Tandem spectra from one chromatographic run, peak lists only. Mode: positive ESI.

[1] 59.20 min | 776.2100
733.513:98 732.501:59 652.599:43 651.589:200 635.535:34 634.523:26 385.273:51 311.098:20 299.063:21 239.076:133 238.080:126 237.079:509 186.078:22 185.077:123 184.073:999 164.008:82 120.966:31

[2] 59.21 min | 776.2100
758.632:208 757.657:28 733.542:248 732.529:203 716.586:36 653.516:28 652.613:114 651.641:382 635.636:62 634.557:44 505.087:54 504.129:26 431.108:30 393.293:34 392.293:999 390.311:61 387.268:35 386.185:29 385.248:398 313.079:44 312.022:30 311.075:59 239.010:176 237.988:170 237.023:462 207.008:46 184.971:33 184.010:254

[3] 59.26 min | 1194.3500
1186.196:560 1179.268:520 1176.248:525 1175.434:318 1158.994:357 1149.924:420 1148.712:335 1145.138:428 1134.251:348 1031.903:260 972.218:340 921.812:408 866.768:385 858.935:468 838.848:374 834.721:560 801.769:999 800.838:285 784.613:525 762.808:447 713.177:251 651.775:292 639.194:501 631.341:275 564.197:290 562.966:576 506.067:291 415.224:630

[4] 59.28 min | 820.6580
803.666:21 802.657:132 801.919:25 778.598:26 777.610:421 776.589:179 775.428:45 771.292:29 762.731:414 761.604:469 760.631:338 757.866:29 757.168:24 749.665:29 697.665:38 680.693:28 679.649:999 678.442:234 637.648:25 635.668:163 634.698:21 504.428:21 184.008:585

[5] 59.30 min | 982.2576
964.889:57 963.974:167 835.915:39 593.390:50 519.182:340 505.176:81 504.138:43 503.145:200 445.077:985 431.000:74 429.127:503 415.071:51 374.061:40 371.954:41 371.032:992 357.190:41 356.114:59 355.088:999 341.027:525 324.977:127 298.931:66 297.146:90 281.945:51 280.967:727 266.946:356 264.999:42 250.989:109 248.950:112

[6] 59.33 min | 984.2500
966.772:187 966.031:195 748.659:95 521.156:140 519.223:259 505.039:125 447.127:551 446.209:229 445.156:698 431.005:309 430.098:361 429.145:483 373.109:418 372.048:289 370.995:659 357.060:226 356.152:310 355.063:999 342.992:395 341.940:150 341.040:477 324.999:168 283.127:108 281.991:188 280.949:485 269.085:120 267.928:162 266.999:178

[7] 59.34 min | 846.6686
829.754:52 828.582:199 810.802:41 804.806:25 803.687:187 802.680:30 801.799:117 800.421:21 789.934:21 788.744:208 787.668:502 786.664:120 784.880:39 783.944:79 766.271:25 723.602:45 705.641:999 679.619:24 663.569:57 662.521:22 661.715:766 605.604:53 603.540:28 590.501:22 564.294:131 562.400:85 506.502:27 184.004:310

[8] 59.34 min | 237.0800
237.080:186 195.036:999 152.989:31 134.979:97 116.968:831

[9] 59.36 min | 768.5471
725.598:132 709.586:346 708.892:32 628.358:42 627.592:999 184.032:31

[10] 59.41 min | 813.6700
795.704:176 794.715:70 754.589:135 753.603:258 752.624:39 629.621:40 628.632:96 185.961:47 185.011:184 184.016:999

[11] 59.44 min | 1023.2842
1005.922:999 1004.983:680 991.905:315 977.800:210 973.993:257 965.942:427 959.682:348 940.618:230 934.933:241 923.801:254 920.945:292 913.869:211 861.759:444 860.796:295 839.863:231 834.568:238 820.660:267 810.320:221 784.666:810 779.635:249 766.615:360 639.599:210 631.667:334 613.461:218 523.388:266 449.384:278 377.156:330 351.354:201

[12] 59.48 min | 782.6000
723.570:94 723.466:61 722.546:60 602.587:62 599.499:150 598.555:57 577.519:60 394.299:22 393.297:48 392.292:34 391.312:188 390.309:270 389.306:146 264.269:173 252.269:29 184.073:999 146.982:150

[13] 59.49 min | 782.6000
764.692:296 763.683:93 724.245:34 723.569:999 722.676:531 641.671:297 620.659:186 604.720:47 602.642:444 599.601:116 418.447:21 394.336:358 393.325:702 392.323:555 391.341:207 390.341:317 389.347:175 365.389:26 364.255:26 264.252:27 184.026:184

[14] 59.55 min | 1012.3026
994.062:88 977.299:312 963.273:999 962.656:225 956.622:396 955.691:82 953.935:24 932.489:47 913.864:34 909.803:26 900.773:27 817.274:23 814.489:23 725.043:35 519.147:45 503.166:932 445.164:215 429.081:908 415.095:34 371.118:265 369.307:37 355.069:283 343.065:35 341.125:135 280.978:453 267.034:140 265.212:21 237.084:21

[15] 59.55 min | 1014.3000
979.310:259 965.260:999 963.997:97 818.705:71 726.175:60 667.342:105 519.275:46 505.162:463 503.096:217 447.032:46 446.179:82 431.184:192 430.215:288 429.146:276 372.101:99 371.184:80 357.013:107 356.133:198 355.144:161 342.143:44 341.097:166 325.860:45 283.114:224 282.276:108 281.047:112 266.162:47 238.087:84 223.079:45

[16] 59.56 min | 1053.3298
1035.968:999 1008.815:468 976.380:652 912.882:278 911.950:490 904.732:503 846.198:468 834.868:374 812.725:357 810.812:314 798.778:574 786.278:390 751.722:514 714.067:667 705.650:406 698.100:673 650.618:358 623.181:274 487.400:338 471.515:301 461.018:415 443.509:666 428.930:541 369.411:360 318.112:270 311.322:540 283.185:283 281.289:308

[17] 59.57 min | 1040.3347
977.314:344 963.215:581 961.453:23 947.056:25 741.262:36 725.108:34 681.122:33 651.222:33 593.371:28 519.214:84 503.898:26 503.083:999 445.108:228 430.070:48 429.096:926 415.094:60 371.072:207 358.990:28 355.121:587 340.943:308 324.955:31 299.092:42 295.044:23 280.999:414 266.985:94 250.955:39 249.033:29 220.982:46

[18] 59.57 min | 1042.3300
979.334:480 965.325:803 962.967:108 825.873:102 721.955:158 521.238:120 519.445:201 505.224:872 504.134:797 503.085:606 447.223:201 446.269:279 431.128:291 430.157:999 429.072:732 373.136:121 372.082:189 371.184:172 357.112:350 356.113:249 355.107:739 343.041:205 341.994:111 341.076:213 325.142:227 283.023:145 282.021:212 281.035:647

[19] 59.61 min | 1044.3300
1026.217:325 983.828:154 981.317:999 967.303:829 962.990:165 507.186:284 506.211:514 505.326:459 504.078:156 503.253:249 447.116:154 433.158:223 432.133:380 431.176:840 430.151:344 429.268:161 373.119:304 372.164:181 358.260:170 357.084:714 356.127:422 355.377:236 342.974:354 341.075:188 326.079:159 283.131:395 282.133:179 281.064:240

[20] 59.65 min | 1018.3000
969.379:999

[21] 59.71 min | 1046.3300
986.068:380 983.287:537 969.150:999 953.109:296 810.492:213 745.702:284 685.683:184 508.118:230 507.145:287 506.172:453 449.158:187 433.158:625 432.161:234 431.103:744 430.185:449 429.207:394 358.056:201 357.046:319 356.119:506 355.207:204 345.046:225 343.284:217 330.065:181 284.028:192 283.100:401 281.112:286 268.988:289 250.977:263

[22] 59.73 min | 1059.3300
1026.142:370 1014.649:221 1001.030:304 978.983:521 964.406:90 886.990:344 884.826:135 834.414:114 776.490:226 731.156:516 729.508:138 674.462:425 640.654:266 623.390:325 622.678:434 507.515:505 506.086:139 489.227:440 483.442:217 448.324:558 433.361:999 421.214:447 371.372:570 358.976:144 252.030:288

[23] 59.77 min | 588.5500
571.532:346 570.639:999 558.657:151 553.595:681 552.690:23 551.690:45 543.128:23 525.538:45 326.308:88 315.250:289 314.256:442 313.253:167 280.250:43 263.104:37 262.201:773

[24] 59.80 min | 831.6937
813.805:230 787.782:31 773.630:66 772.604:50 771.635:24 690.685:42 447.338:423 446.346:421 386.262:99 385.287:89 355.066:31 183.986:999

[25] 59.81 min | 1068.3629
1052.508:93 1051.785:999 1051.042:667 1037.584:147 1033.736:161 1027.266:146 1010.868:125 1010.177:170 1009.342:299 1008.442:146 1006.176:169 981.619:102 966.102:173 933.624:125 929.041:98 893.945:93 812.592:130 795.444:93 786.860:119 783.820:100 697.344:115 679.108:100 605.645:100 564.069:165 559.548:129 525.415:93 520.366:103 459.212:95

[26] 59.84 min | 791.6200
187.081:28 186.078:208 185.077:295 184.073:999 125.000:33

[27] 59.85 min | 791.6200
773.703:22 748.614:88 747.520:23 732.649:48 650.618:91 649.573:28 606.685:24 187.066:41 186.026:236 185.041:358 184.064:999

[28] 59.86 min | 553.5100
241.173:141 240.172:999 239.176:951 222.136:101 221.182:100 165.112:45 151.079:64 138.028:62 137.040:98 125.032:43 124.125:59 123.061:137

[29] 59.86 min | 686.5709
402.982:183 361.026:999 360.029:477 359.029:957 357.068:295 355.070:264 343.016:639 342.018:341 341.305:652 341.018:608 301.059:146 299.062:260 294.316:166 287.007:252 286.010:192 285.010:458 281.051:169 239.094:281 227.039:216 226.043:134 225.043:614 223.080:200 222.085:161 221.084:603 167.055:204 149.045:925 131.086:160 95.086:195

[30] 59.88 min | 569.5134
569.507:662 552.483:99 551.494:434 534.601:45 533.551:34 527.594:42 524.540:150 511.383:68 510.287:56 509.372:79 506.343:64 481.750:26 397.333:50 387.221:26 295.282:32 285.174:999 267.218:308 257.244:55 239.143:26 229.120:36 225.232:44 215.113:25 211.108:142 187.186:44 185.152:26 184.076:31 173.168:70 161.209:25

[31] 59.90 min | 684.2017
475.003:59 429.089:250 418.996:67 415.037:26 400.985:134 359.029:999 355.070:537 342.998:22 341.018:667 324.987:32 299.062:169 285.010:251 281.051:152 266.999:42 239.095:178 225.043:317 223.064:60 221.084:383 207.032:30 167.055:70 149.045:318 147.066:25

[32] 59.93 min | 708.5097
607.391:76 551.328:398 495.266:999 439.203:227 383.141:30 185.077:29 184.073:141

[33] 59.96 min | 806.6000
788.638:568 787.688:192 763.606:86 762.603:223 761.698:28 747.617:99 746.561:48 682.656:28 665.651:208 664.596:52 621.666:23 422.324:524 421.340:999 420.358:746 419.241:31 418.335:811 417.361:293 416.323:28 415.327:96 392.278:210 391.113:32 390.285:716 389.319:270 387.285:154 386.278:295 385.283:177 185.032:26 184.023:373

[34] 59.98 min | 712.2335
695.373:219 694.759:292 667.524:111 666.512:110 653.609:110 649.646:79 631.567:70 613.628:64 612.637:64 593.117:817 591.754:53 588.506:53 587.514:78 551.593:162 537.583:60 503.171:131 458.490:60 439.307:58 430.303:58 429.162:906 425.386:109 414.944:54 371.113:72 355.064:198 297.138:78 294.305:733 281.276:66 266.240:999

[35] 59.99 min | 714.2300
697.439:384 696.663:896 672.721:113 668.082:110 608.595:145 595.170:885 565.395:116 543.698:153 524.575:223 512.607:158 445.430:128 440.506:159 431.155:999 430.249:650 429.422:236 426.517:146 410.447:125 385.180:125 371.160:143 355.147:141 311.152:244 309.385:148 295.357:454 294.365:626 283.214:110 275.062:108 265.208:200 223.139:144

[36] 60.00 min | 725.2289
707.640:146 706.693:55 682.623:161 681.542:251 680.544:89 666.578:201 665.901:22 627.646:120 624.453:42 605.701:22 602.478:32 601.561:999 600.848:209 579.632:66 578.668:21 386.337:36 365.268:245 364.262:343 362.276:91 361.350:101 266.304:26

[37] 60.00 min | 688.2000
431.086:132 363.024:384 362.026:412 361.026:999 360.029:353 359.032:331 358.068:168 357.068:439 356.071:142 345.014:304 344.016:276 343.016:633 342.018:248 341.017:203 301.058:170 287.007:303 286.010:124 285.010:191 241.092:154 227.039:256 226.043:152 225.043:343 223.081:315 222.085:175 221.084:354 167.055:140 151.042:243 149.045:570

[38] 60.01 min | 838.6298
791.682:21 780.656:118 779.622:96 778.618:211 654.551:43 653.587:745 652.686:45 184.984:22 184.033:999

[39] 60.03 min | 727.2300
709.667:488 708.725:93 685.907:65 684.552:737 683.616:999 682.715:322 676.047:152 668.589:296 667.500:79 653.577:76 629.561:657 628.628:120 623.277:111 607.672:110 604.654:217 603.681:273 602.573:861 601.544:86 586.456:112 454.552:87 453.437:102 415.279:122 414.368:160 391.299:137 389.451:72 365.326:249 364.303:191 354.995:80

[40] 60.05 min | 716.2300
698.771:182 697.923:138 671.626:31 669.609:37 657.383:33 656.427:54 653.459:80 639.536:48 576.359:46 575.553:368 530.594:32 515.620:32 507.061:55 478.313:40 450.227:29 433.208:64 431.292:48 429.169:31 392.349:76 385.181:35 378.275:999 364.305:300 350.235:42 339.299:125 311.283:60 310.328:50 284.325:42 184.066:288

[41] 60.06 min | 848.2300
830.775:28 804.743:48 789.619:40 788.691:34 707.679:236 706.764:37 533.252:42 519.189:35 503.266:42 459.140:71 445.132:106 429.177:65 385.156:50 371.097:138 355.089:146 341.052:50 311.089:141 281.057:48 266.971:27 237.938:20 237.047:999 207.029:91 184.076:34

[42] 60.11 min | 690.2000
433.085:293 404.980:124 365.021:183 364.023:321 363.024:999 362.026:595 361.027:781 360.036:196 359.064:491 358.068:345 357.067:362 346.012:168 345.013:648 344.016:389 343.016:510 342.018:123 301.059:151 289.005:161 287.007:241 241.091:190 227.039:341 225.043:205 224.083:156 223.080:393 222.084:121 221.084:258 151.042:416 149.045:435

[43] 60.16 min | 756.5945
738.603:154 697.463:322 615.587:106 573.516:44 418.289:57 390.876:60 390.243:999 367.314:270

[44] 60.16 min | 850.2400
355.069:27 313.095:25 311.098:56 239.076:236 238.080:246 237.079:999 223.065:33 185.077:31 184.073:397

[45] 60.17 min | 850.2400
832.689:64 831.737:55 791.634:156 790.667:242 709.745:101 708.745:142 505.285:39 461.273:48 459.382:41 447.131:58 445.227:68 387.189:39 385.196:52 373.162:78 372.137:67 371.114:109 357.190:43 356.153:63 355.082:72 313.190:77 312.108:74 311.117:120 281.099:37 239.056:318 238.014:294 237.052:999 207.021:96 184.025:118

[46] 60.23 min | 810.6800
751.524:65 627.531:288 605.551:203 264.269:32 184.073:999 146.982:431 125.000:23

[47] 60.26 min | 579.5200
561.557:73 505.561:214 323.289:159 322.310:226 321.390:87 315.390:234 314.351:351 313.358:174 267.267:473 266.256:999 265.253:824 249.224:99 248.250:237 247.234:170 241.227:200 240.213:582 239.227:499 222.247:76 221.246:89 166.126:66 165.128:77 152.138:62 151.146:127 149.110:84 137.118:69 136.076:84 135.074:127 123.098:88

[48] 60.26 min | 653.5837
636.593:254 635.624:227 618.666:38 608.601:71 597.522:68 594.323:38 576.575:962 575.613:89 548.513:450 547.647:74 408.340:328 407.381:161 382.314:54 381.300:65 380.315:999 379.397:686 367.395:34 356.303:979 355.282:868 341.317:122 339.345:58 315.352:51 313.342:65 311.328:60 297.284:59 264.246:107 263.235:184 246.267:43

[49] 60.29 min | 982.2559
964.790:45 963.859:92 920.010:37 836.845:37 667.209:30 593.202:38 519.098:371 503.095:149 445.044:586 433.169:328 432.180:38 431.200:74 429.053:568 415.837:31 415.011:81 371.776:29 371.007:853 355.016:999 340.983:429 327.051:38 325.041:129 297.109:92 281.034:652 266.905:278 265.012:45 250.898:77 248.980:34 222.967:47

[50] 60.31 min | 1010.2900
992.785:310 991.881:220 950.687:67 926.554:63 888.909:60 730.970:59 729.500:150 728.589:999 727.478:393 724.647:64 697.573:82 696.678:59 519.208:200 503.123:160 445.149:728 434.315:58 432.373:85 429.144:379 403.222:126 402.229:224 371.065:747 355.111:655 341.000:360 297.148:97 281.105:394 267.000:458 265.038:85 250.897:97

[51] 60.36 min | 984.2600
824.825:112 521.211:170 519.218:304 447.241:913 446.223:611 445.138:627 431.166:888 430.140:284 429.129:295 374.097:111 373.103:518 372.118:556 371.142:821 357.099:626 356.140:654 355.115:885 343.078:158 325.001:224 299.087:315 283.031:281 282.014:206 280.960:999 268.978:213 268.021:250 266.968:502 265.059:134 250.906:110 222.972:189

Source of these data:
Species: Mus musculus
Instrument: LTQ Orbitrap Velos
Sample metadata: material: lung; time: 7 days; method: lipidomics LC-MS/MS positive mode, LTQ Orbitrap Velos
Study: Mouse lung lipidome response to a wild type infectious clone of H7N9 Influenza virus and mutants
